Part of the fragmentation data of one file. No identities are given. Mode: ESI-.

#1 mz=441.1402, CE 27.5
<peaks>
441.1409 | 65,
367.1397 | 22,
317.0665 | 8,
305.0669 | 96,
273.0780 | 9,
231.0663 | 11,
219.0657 | 12,
179.0342 | 16,
167.0342 | 18,
165.0182 | 16,
139.0390 | 16,
137.0233 | 30,
125.0232 | 100,
113.0230 | 24,
111.0439 | 9,
109.0281 | 13,
97.0281 | 9,
72.9917 | 38
</peaks>

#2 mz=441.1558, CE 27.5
<peaks>
411.1818 | 4,
405.1187 | 3,
261.1135 | 3,
245.1187 | 3,
217.1228 | 16,
179.0341 | 38,
178.0260 | 3,
177.0185 | 39,
161.0596 | 3,
139.0390 | 4,
135.0440 | 47,
134.0362 | 4,
133.0283 | 100,
124.0153 | 4,
123.0441 | 8,
105.0333 | 22,
95.0489 | 5,
59.0124 | 9
</peaks>

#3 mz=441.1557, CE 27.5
<peaks>
405.1193 | 6,
217.0031 | 3,
179.0338 | 8,
177.0184 | 49,
153.0183 | 6,
135.0439 | 8,
133.0283 | 100,
123.0435 | 3,
109.0281 | 4,
105.0332 | 18,
95.0487 | 5,
77.0381 | 3,
72.9916 | 2,
59.0123 | 3
</peaks>

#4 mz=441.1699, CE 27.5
<peaks>
278.1257 | 4,
277.1227 | 100,
217.1188 | 19,
163.0389 | 4,
147.0586 | 4,
146.0811 | 75,
130.0319 | 8,
119.0489 | 69,
116.0704 | 2,
99.0436 | 4,
87.0549 | 6,
71.0488 | 14,
70.0284 | 9
</peaks>

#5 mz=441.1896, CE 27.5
<peaks>
441.1897 | 16,
381.1744 | 3,
225.0075 | 3,
193.1226 | 2,
175.0237 | 2,
173.0446 | 11,
134.0361 | 2,
128.0340 | 2,
101.0229 | 2,
96.9587 | 100,
93.0330 | 3,
89.0228 | 2,
83.0488 | 3,
71.0122 | 2,
61.9868 | 3,
59.0125 | 5
</peaks>

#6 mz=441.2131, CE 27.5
<peaks>
441.2132 | 100,
405.1188 | 1,
397.2240 | 2,
236.1733 | 1,
235.1702 | 31,
233.1543 | 5,
155.0340 | 4,
137.0239 | 2,
113.0230 | 2,
111.0442 | 2,
111.0073 | 2,
101.0230 | 7,
93.0332 | 4,
85.0280 | 5,
83.0125 | 4,
73.0281 | 4,
71.0124 | 7,
59.0124 | 15
</peaks>

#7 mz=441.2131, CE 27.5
<peaks>
441.2132 | 100,
405.1188 | 1,
397.2240 | 2,
236.1733 | 1,
235.1702 | 31,
233.1543 | 5,
155.0340 | 4,
137.0239 | 2,
113.0230 | 2,
111.0442 | 2,
111.0073 | 2,
101.0230 | 7,
93.0332 | 4,
85.0280 | 5,
83.0125 | 4,
73.0281 | 4,
71.0124 | 7,
59.0124 | 15
</peaks>

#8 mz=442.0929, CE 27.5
<peaks>
442.0907 | 19,
306.0766 | 18,
271.0576 | 15,
253.0465 | 100,
225.0513 | 42,
209.0562 | 14,
165.0659 | 21,
160.0062 | 18,
155.0816 | 11,
143.0452 | 17,
139.0501 | 10,
137.0707 | 11,
125.0344 | 18,
124.0391 | 20,
99.0550 | 14,
97.0394 | 10,
96.0441 | 14,
74.0233 | 20
</peaks>

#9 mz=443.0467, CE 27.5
<peaks>
399.0576 | 5,
223.0244 | 45,
195.0292 | 16,
177.0185 | 4,
175.0239 | 100,
167.0340 | 14,
165.0184 | 3,
151.0390 | 4,
139.0389 | 15,
137.0227 | 2,
123.0439 | 6,
115.0024 | 39,
101.0228 | 3,
96.9682 | 8,
87.0073 | 16,
78.9576 | 14,
71.0124 | 11,
59.0124 | 7
</peaks>

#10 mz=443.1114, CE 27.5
<peaks>
443.1120 | 100,
407.1329 | 11,
367.1380 | 9,
351.1453 | 33,
137.8337 | 7,
72.9916 | 10,
68.0482 | 7
</peaks>

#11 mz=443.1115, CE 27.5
<peaks>
443.1091 | 100,
407.1351 | 36,
363.1473 | 12,
351.1439 | 60,
333.1348 | 15,
281.1384 | 12,
271.1349 | 20,
263.1299 | 11,
237.1500 | 14,
217.1597 | 11,
173.0452 | 12,
169.0857 | 15,
119.0337 | 11,
89.0230 | 15,
72.9919 | 19,
71.0126 | 13,
61.9870 | 17,
59.0125 | 47
</peaks>

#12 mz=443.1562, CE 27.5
<peaks>
443.1505 | 100,
425.1446 | 9,
369.1554 | 15,
351.1451 | 42,
325.1660 | 7,
307.1551 | 7,
245.1546 | 7,
235.1695 | 5,
177.0549 | 9,
151.1118 | 7,
149.0599 | 9,
101.0595 | 10,
89.0229 | 4,
87.0438 | 12,
83.0487 | 4,
72.9917 | 18,
71.0123 | 6,
59.0124 | 8
</peaks>

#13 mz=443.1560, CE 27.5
<peaks>
425.1461 | 2,
351.1453 | 14,
293.0880 | 6,
245.0088 | 4,
233.0663 | 3,
177.0548 | 8,
150.0632 | 2,
149.0597 | 100,
148.0519 | 2,
125.0232 | 4,
101.0230 | 3,
89.0230 | 8,
72.9917 | 3,
71.0124 | 8,
59.0124 | 8
</peaks>

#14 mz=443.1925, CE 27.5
<peaks>
443.1935 | 54,
415.0814 | 8,
387.0878 | 13,
351.1453 | 36,
203.0342 | 10,
179.0555 | 8,
177.0549 | 23,
174.0312 | 10,
159.0444 | 7,
149.0598 | 18,
119.0337 | 39,
113.0230 | 26,
101.0230 | 46,
89.0230 | 71,
85.0281 | 10,
72.9917 | 11,
71.0124 | 56,
59.0124 | 100
</peaks>

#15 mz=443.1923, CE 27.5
<peaks>
443.1927 | 19,
293.0881 | 51,
233.0665 | 45,
191.0557 | 8,
149.0961 | 88,
149.0446 | 17,
131.0338 | 14,
125.0231 | 47,
115.0387 | 8,
113.0231 | 8,
101.0231 | 18,
99.0074 | 17,
97.0281 | 12,
89.0230 | 100,
85.0280 | 10,
73.0280 | 12,
71.0124 | 70,
59.0124 | 75
</peaks>

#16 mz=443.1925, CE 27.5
<peaks>
443.1924 | 100,
237.1496 | 2,
161.0445 | 2,
119.0336 | 7,
113.0231 | 9,
101.0230 | 19,
99.0072 | 2,
96.9587 | 18,
95.0123 | 1,
89.0230 | 16,
87.0071 | 2,
85.0281 | 7,
83.0123 | 4,
73.0280 | 5,
72.9915 | 1,
71.0124 | 20,
59.0124 | 36,
57.0331 | 1
</peaks>

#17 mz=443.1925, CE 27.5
<peaks>
443.1938 | 50,
415.0829 | 7,
387.0876 | 13,
351.1452 | 36,
227.0346 | 8,
203.0344 | 8,
179.0553 | 8,
177.0548 | 21,
174.0312 | 9,
149.0597 | 17,
119.0337 | 38,
113.0231 | 24,
101.0230 | 42,
89.0230 | 66,
85.0281 | 11,
72.9917 | 9,
71.0124 | 55,
59.0124 | 100
</peaks>

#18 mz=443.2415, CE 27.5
<peaks>
362.2426 | 5,
361.2387 | 100,
318.2525 | 5,
317.2486 | 98,
299.2384 | 5,
247.1703 | 3,
121.0282 | 5,
119.0490 | 4,
106.0411 | 3
</peaks>

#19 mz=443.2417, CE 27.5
<peaks>
385.2379 | 3,
362.2425 | 3,
361.2389 | 100,
317.2487 | 15,
315.2321 | 3,
299.2383 | 37,
247.1702 | 34,
231.1753 | 4,
219.1752 | 3,
121.0282 | 3,
119.0490 | 5
</peaks>

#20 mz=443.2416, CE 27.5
<peaks>
362.2419 | 8,
361.2387 | 100,
317.2486 | 15,
315.2329 | 4,
300.2415 | 3,
299.2380 | 38,
219.1386 | 23,
203.1435 | 14,
121.0281 | 3,
119.0489 | 5
</peaks>

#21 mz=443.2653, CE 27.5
<peaks>
407.1340 | 6,
405.1193 | 3,
383.1240 | 4,
351.1455 | 14,
347.8759 | 2,
341.1068 | 4,
333.1361 | 3,
309.2065 | 12,
291.1966 | 7,
245.1549 | 5,
217.1596 | 2,
197.1181 | 9,
149.0616 | 2,
111.0799 | 3,
91.0387 | 4,
89.0228 | 2,
72.9915 | 2,
59.0124 | 100
</peaks>

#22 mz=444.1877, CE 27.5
<peaks>
61.9869 | 100
</peaks>

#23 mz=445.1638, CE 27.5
<peaks>
407.1343 | 49,
401.1026 | 30,
397.1987 | 37,
385.2023 | 96,
351.1472 | 79,
345.1136 | 31,
245.1551 | 36,
179.0347 | 67,
153.0185 | 23,
139.0383 | 24,
135.0441 | 70,
121.0285 | 31,
109.0282 | 48,
101.0233 | 32,
82.9528 | 53,
73.0280 | 25,
71.0126 | 37,
59.0124 | 100
</peaks>

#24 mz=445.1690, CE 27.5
<peaks>
445.1690 | 68,
427.1579 | 6,
415.1601 | 7,
409.1230 | 4,
401.1503 | 11,
345.2442 | 3,
343.2311 | 3,
341.2123 | 3,
315.2326 | 3,
301.2538 | 6,
245.9627 | 5,
219.9836 | 6,
218.9764 | 2,
205.9676 | 5,
201.9723 | 5,
116.9273 | 100,
115.9194 | 4,
99.9244 | 23
</peaks>

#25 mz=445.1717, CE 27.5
<peaks>
445.1656 | 100,
427.2073 | 3,
401.1826 | 17,
265.1430 | 4,
265.1092 | 5,
221.1178 | 12,
161.0445 | 3,
119.0337 | 15,
113.0231 | 16,
101.0230 | 28,
95.0127 | 3,
89.0229 | 36,
85.0280 | 11,
83.0125 | 4,
73.0280 | 5,
71.0124 | 42,
59.0124 | 79,
57.0333 | 3
</peaks>

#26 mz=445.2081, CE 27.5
<peaks>
445.2086 | 67,
430.0588 | 4,
409.1510 | 15,
401.2189 | 7,
265.1440 | 9,
221.1554 | 5,
179.0555 | 7,
151.0755 | 8,
125.0234 | 4,
119.0337 | 37,
113.0231 | 23,
101.0231 | 44,
96.9682 | 9,
89.0230 | 68,
85.0281 | 10,
72.9917 | 7,
71.0124 | 50,
59.0124 | 100
</peaks>

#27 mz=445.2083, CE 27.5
<peaks>
445.2081 | 100,
313.1658 | 35,
233.0660 | 4,
191.0557 | 5,
161.0445 | 22,
159.0287 | 4,
149.0445 | 17,
131.0337 | 7,
125.0231 | 5,
113.0230 | 18,
101.0230 | 40,
99.0074 | 13,
89.0230 | 25,
85.0281 | 21,
83.0124 | 7,
73.0280 | 22,
71.0124 | 46,
59.0124 | 25
</peaks>

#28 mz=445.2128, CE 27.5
<peaks>
445.2094 | 19,
409.1251 | 3,
388.2576 | 5,
387.2542 | 100,
363.2541 | 58,
361.2395 | 4,
325.2534 | 30,
319.2643 | 32,
317.2484 | 24,
261.1852 | 3,
257.1909 | 29,
231.1750 | 22,
133.0645 | 3,
121.0281 | 5,
119.0488 | 10,
107.0488 | 3,
106.0411 | 4,
59.0124 | 3
</peaks>

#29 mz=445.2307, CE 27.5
<peaks>
445.2311 | 100,
316.1880 | 29,
281.1394 | 49,
237.1494 | 16,
171.1493 | 5,
171.1172 | 8,
163.0390 | 6,
146.0448 | 23,
130.0862 | 17,
128.0341 | 80,
123.0802 | 7,
119.0487 | 7,
119.0339 | 7,
102.0547 | 27,
96.9587 | 51,
87.0074 | 5,
73.0393 | 14,
59.0125 | 10
</peaks>

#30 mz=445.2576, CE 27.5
<peaks>
445.2628 | 2,
388.2593 | 3,
387.2544 | 75,
364.2587 | 2,
363.2545 | 100,
325.2538 | 26,
319.2644 | 60,
317.2485 | 30,
301.2530 | 2,
261.1859 | 5,
257.1911 | 28,
233.1905 | 3,
231.1751 | 15,
121.0283 | 5,
119.0489 | 9,
107.0492 | 3,
106.0408 | 3
</peaks>

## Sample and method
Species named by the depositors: Ginkgo biloba
MS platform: Q Exactive
Data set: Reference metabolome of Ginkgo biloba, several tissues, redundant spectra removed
